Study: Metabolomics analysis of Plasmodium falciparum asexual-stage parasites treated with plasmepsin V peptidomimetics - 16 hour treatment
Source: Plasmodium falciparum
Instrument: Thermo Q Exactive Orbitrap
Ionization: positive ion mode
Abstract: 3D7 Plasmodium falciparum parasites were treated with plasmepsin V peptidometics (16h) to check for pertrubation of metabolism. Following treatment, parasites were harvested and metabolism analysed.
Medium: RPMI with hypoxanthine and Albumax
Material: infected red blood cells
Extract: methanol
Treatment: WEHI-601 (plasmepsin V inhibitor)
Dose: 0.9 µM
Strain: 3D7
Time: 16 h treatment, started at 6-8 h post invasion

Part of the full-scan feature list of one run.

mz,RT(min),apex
247.166,18.26,3.8e4
174.886,18.30,7.6e4
277.031,18.33,3.9e4
340.191,18.36,6.5e4
227.218,18.36,4.4e4
227.138,18.36,3.9e4
462.349,18.40,4.7e4
453.276,18.41,7.4e4
227.151,18.41,5.3e4
340.717,18.41,4.6e4
302.899,18.41,3.8e4
321.700,18.41,3.8e4
314.964,18.45,6.1e4
431.987,18.45,3.8e4
310.008,18.46,2.0e5
330.938,18.46,6.5e4
400.039,18.46,5.3e4
148.060,18.46,4.4e4
292.982,18.48,5.3e4
383.216,18.48,4.8e4
535.963,18.48,4.0e4
340.327,18.50,7.0e4
227.199,18.50,5.6e4
212.056,18.50,4.5e4
212.116,18.50,4.3e4
733.124,18.50,3.7e4
340.191,18.51,9.7e4
513.979,18.51,6.6e4
453.239,18.51,5.8e4
257.152,18.51,5.4e4
227.218,18.51,4.1e4
606.084,18.53,9.9e4
711.141,18.53,4.6e4
212.128,18.53,4.6e4
378.057,18.55,2.4e5
394.031,18.56,2.4e5
416.012,18.56,1.0e5
340.293,18.56,5.2e4
497.336,18.56,4.3e4
628.063,18.56,3.8e4
293.098,18.58,5.7e4
150.026,18.60,4.9e4
294.835,18.61,5.6e4
183.065,18.61,4.8e4
278.861,18.63,6.2e4
137.983,18.63,5.7e4
248.021,18.63,4.4e4
227.151,18.63,4.4e4
218.974,18.63,4.3e4
340.717,18.63,4.2e4
176.961,18.65,1.6e5
133.028,18.65,5.7e4
193.988,18.65,4.8e4
453.395,18.65,4.6e4
252.977,18.65,4.2e4
114.091,18.66,7.4e4
153.957,18.66,5.8e4
393.311,18.66,4.1e4
276.195,18.68,7.9e4
273.906,18.68,4.1e4
116.010,18.68,3.7e4
453.409,18.71,6.5e4
142.938,18.73,6.9e4
326.280,18.75,4.0e4
158.912,18.78,8.8e4
212.112,18.81,4.3e4
453.239,18.83,5.4e4
227.139,18.83,5.3e4
212.061,18.83,4.7e4
453.466,18.83,4.6e4
340.314,18.83,4.6e4
257.152,18.83,4.5e4
529.983,18.83,4.0e4
166.050,18.85,2.4e5
340.192,18.85,8.7e4
340.336,18.85,8.6e4
340.293,18.85,5.7e4
227.217,18.85,4.8e4
226.180,18.85,4.7e4
212.133,18.85,4.2e4
165.054,18.86,4.2e4
332.257,18.88,4.0e4
340.203,18.90,6.0e4
222.112,18.90,5.4e4
453.257,18.90,4.2e4
272.233,18.90,3.7e4
456.351,18.91,6.4e4
148.039,18.91,5.9e4
213.178,18.91,4.6e4
340.327,18.95,1.0e5
227.213,18.95,5.9e4
453.448,18.95,5.7e4
212.128,18.95,5.1e4
227.131,18.95,4.4e4
194.084,18.95,3.9e4
250.051,18.96,1.2e5
312.217,18.96,4.0e4
424.102,18.98,2.0e5
346.047,18.98,6.5e4
163.075,18.98,4.1e4
340.315,19.00,6.6e4
446.084,19.00,4.7e4
302.565,19.00,4.6e4
195.065,19.01,5.4e4
198.943,19.01,5.3e4
227.151,19.01,4.5e4
328.075,19.01,4.0e4
277.730,19.01,3.7e4
344.049,19.03,4.1e4
218.110,19.08,5.2e4
306.093,19.10,8.5e4
340.293,19.10,6.6e4
268.104,19.13,8.1e4
330.073,19.15,1.1e5
227.135,19.17,5.0e4
163.075,19.17,3.8e4
151.096,19.18,5.5e4
88.075,19.18,3.7e4
453.409,19.20,6.7e4
299.712,19.22,4.3e4
158.922,19.23,5.1e4
462.347,19.25,4.2e4
453.466,19.27,4.0e4
173.081,19.28,5.6e4
340.190,19.30,9.1e4
453.237,19.30,5.0e4
227.138,19.30,4.7e4
400.243,19.35,4.1e4
175.119,19.37,4.9e4
340.293,19.38,5.0e4
285.240,19.40,1.3e5
227.199,19.42,5.4e4
144.927,19.43,4.7e4
123.055,19.43,3.7e4
130.966,19.45,3.9e4
227.217,19.47,5.5e4
209.164,19.48,8.7e4
97.991,19.50,7.4e4
120.966,19.55,4.8e4
453.409,19.57,6.4e4
285.742,19.57,6.4e4
227.137,19.57,6.2e4
453.429,19.57,4.4e4
212.061,19.57,4.3e4
213.178,19.60,4.2e4
682.517,19.67,4.1e4
227.151,19.70,4.8e4
340.717,19.70,4.3e4
413.790,19.72,8.7e4
373.233,19.72,7.7e4
452.358,19.74,7.1e4
599.400,19.74,5.2e4
340.181,19.75,1.0e5
340.325,19.75,8.1e4
453.224,19.75,5.5e4
227.211,19.75,4.3e4
453.445,19.75,4.3e4
212.128,19.75,3.9e4
340.203,19.77,5.7e4
106.086,19.79,6.1e4
342.265,19.79,4.1e4
229.181,19.80,8.7e4
85.064,19.80,4.1e4
331.755,19.82,1.3e5
340.293,19.82,5.5e4
598.067,19.82,3.9e4
412.795,19.84,4.2e4
302.565,19.87,5.8e4
194.084,19.87,4.2e4
277.730,19.90,4.5e4
340.186,19.92,7.9e4
142.948,19.92,6.6e4
453.232,19.92,4.4e4
234.077,19.94,9.9e4
300.203,19.97,9.1e4
343.306,19.99,1.0e5
299.712,19.99,4.3e4
340.717,19.99,4.1e4
340.192,20.01,1.3e5
167.034,20.01,1.1e5
340.335,20.01,1.1e5
340.302,20.01,9.4e4
227.139,20.01,6.4e4
212.062,20.01,5.0e4
312.217,20.01,4.6e4
120.966,20.01,4.5e4
462.850,20.06,3.9e4
322.992,20.09,3.9e4
340.293,20.11,5.7e4
205.154,20.12,1.1e5
453.410,20.12,5.5e4
177.091,20.12,4.2e4
165.054,20.14,4.0e4
340.180,20.16,1.2e5
340.326,20.16,9.3e4
453.222,20.16,6.3e4
453.446,20.16,5.3e4
227.212,20.16,5.1e4
212.057,20.16,5.0e4
526.372,20.16,4.8e4
212.128,20.16,4.1e4
252.144,20.17,1.1e5
340.203,20.17,6.4e4
120.966,20.17,4.4e4
659.594,20.19,9.0e4
779.700,20.19,8.7e4
779.515,20.19,7.2e4
612.551,20.19,6.3e4
571.915,20.19,6.1e4
572.117,20.21,1.0e5
571.848,20.21,9.0e4
612.908,20.21,8.9e4
714.642,20.21,7.7e4
779.425,20.21,5.9e4
779.790,20.21,4.9e4
779.607,20.21,4.6e4
857.168,20.22,3.9e4
612.623,20.24,1.5e5
714.558,20.24,7.4e4
857.266,20.24,5.7e4
536.170,20.24,3.8e4
659.748,20.26,1.7e5
659.670,20.26,1.2e5
612.836,20.26,1.2e5
659.901,20.26,1.1e5
857.464,20.26,7.3e4
612.765,20.27,1.5e5
612.694,20.27,1.5e5
714.724,20.27,8.0e4
714.474,20.27,5.8e4
779.880,20.27,4.6e4
659.978,20.29,1.8e5
659.823,20.29,1.3e5
571.915,20.29,1.1e5
571.782,20.29,7.2e4
714.976,20.29,6.4e4
245.186,20.29,5.8e4
660.054,20.29,5.8e4
857.369,20.29,4.9e4
536.297,20.29,3.9e4
227.151,20.29,3.7e4
779.516,20.31,8.5e4
351.250,20.31,5.8e4
239.127,20.31,5.7e4
613.052,20.31,4.2e4
341.002,20.32,8.8e4
128.070,20.32,3.9e4
453.409,20.36,5.5e4
214.647,20.36,5.2e4
218.110,20.36,4.0e4
526.372,20.39,3.7e4
362.985,20.41,7.3e4
340.177,20.42,4.8e4
212.061,20.48,4.1e4
177.957,20.49,3.7e4
340.191,20.51,8.1e4
123.040,20.51,5.3e4
227.138,20.51,4.6e4
227.218,20.51,3.8e4
299.712,20.53,3.7e4
185.128,20.54,2.9e5
104.120,20.54,3.7e4
146.165,20.56,4.2e4
452.359,20.58,6.2e4
104.110,20.58,5.8e4
453.409,20.63,5.6e4
105.110,20.66,2.7e5
462.348,20.66,5.0e4
344.058,20.66,4.5e4
322.076,20.68,9.7e4
212.056,20.69,4.5e4
340.180,20.71,9.3e4
453.221,20.71,4.7e4
104.093,20.71,4.6e4
177.091,20.71,3.9e4
340.326,20.74,1.0e5
453.447,20.74,5.4e4
227.212,20.74,4.9e4
104.118,20.74,4.9e4
227.132,20.74,4.6e4
340.203,20.76,4.5e4
212.128,20.76,4.4e4
340.189,20.83,8.0e4
453.237,20.83,4.4e4
217.950,20.88,4.0e4
340.327,20.91,4.8e4
218.984,20.91,4.7e4
309.165,20.93,9.8e4
122.071,20.93,3.9e4
265.111,20.95,3.7e5
340.293,21.08,3.9e4
175.144,21.12,1.8e5
162.929,21.20,4.8e4
298.187,21.25,1.5e5
203.150,21.25,1.0e5
340.190,21.25,5.4e4
340.339,21.25,3.8e4
130.086,21.32,4.6e4
123.594,21.56,4.7e4
288.948,21.61,4.8e4
340.178,21.61,4.6e4
266.966,21.78,9.6e4
139.018,21.78,7.2e4
337.899,21.90,1.2e5
354.925,21.92,4.9e4
177.087,21.99,6.8e4
171.053,21.99,6.4e4
230.081,21.99,4.5e4
177.061,21.99,4.3e4
160.181,22.01,6.1e4
155.079,22.02,2.0e5
265.187,22.02,1.5e5
344.185,22.02,6.4e4
100.112,22.02,5.0e4
211.036,22.02,4.6e4
303.133,22.02,4.1e4
161.128,22.02,3.8e4
212.072,22.04,6.1e4
247.166,22.07,5.0e4
134.094,22.07,3.8e4
394.979,22.07,3.8e4
257.932,22.09,3.4e5
498.401,22.09,7.8e4
133.107,22.09,3.9e4
274.959,22.11,7.7e4
262.888,22.11,7.0e4
272.233,22.45,5.0e4
191.076,22.61,4.8e4
283.036,22.61,4.2e4
203.070,22.62,3.7e4
293.218,22.64,8.8e4
226.086,22.64,7.9e4
169.095,22.66,2.7e5
358.200,22.66,9.9e4
185.068,22.66,6.9e4
331.165,22.66,4.7e4
225.052,22.66,4.7e4
129.102,22.66,4.4e4
244.097,22.68,4.3e4
100.112,22.71,4.9e4
218.984,23.12,4.0e4
257.152,23.90,7.0e4
341.263,23.93,4.3e4
175.093,23.96,1.3e5
175.139,23.96,6.4e4
175.103,23.98,9.3e4
176.115,24.00,1.5e5
175.148,24.00,1.0e5
219.108,24.00,4.9e4
254.092,24.02,6.4e4
197.101,24.03,1.1e5
349.230,24.03,9.6e4
211.107,24.03,4.0e4
175.106,24.07,1.0e5
386.206,24.07,9.3e4
175.135,24.08,1.0e5
130.097,24.08,4.0e4
158.092,24.10,5.5e4
175.145,24.12,9.2e4
175.098,24.12,6.7e4
175.093,24.27,9.2e4
175.150,24.27,4.6e4
97.991,26.22,1.1e5
196.133,26.34,3.8e4
177.091,26.39,6.2e4
162.929,27.18,1.1e5
202.921,27.23,1.4e5
268.893,27.26,1.5e5
352.875,27.26,4.1e4
308.885,27.28,9.5e4
292.908,27.28,4.9e4
414.849,27.30,5.1e4
546.793,27.30,4.8e4
440.828,27.30,4.5e4
374.857,27.32,8.7e4
480.820,27.33,4.0e4
274.934,27.35,3.7e4
358.892,27.37,5.1e4
586.784,27.37,3.7e4
380.874,27.38,1.3e5
592.797,27.38,5.7e4
778.828,27.38,5.1e4
552.810,27.40,7.5e4
486.835,27.40,5.0e4
442.900,27.40,4.3e4
464.882,27.42,1.5e5
495.882,27.42,4.5e4
506.874,27.42,4.0e4
842.799,27.44,5.0e4
312.217,27.45,7.4e4
277.179,27.47,6.5e4
161.096,27.49,1.6e5
165.054,27.49,8.7e4
203.107,27.49,5.8e4
459.272,27.49,4.3e4
239.127,27.50,1.6e5
183.065,27.50,9.9e4
259.190,27.50,4.1e4
453.891,27.50,4.0e4
300.264,27.50,3.9e4
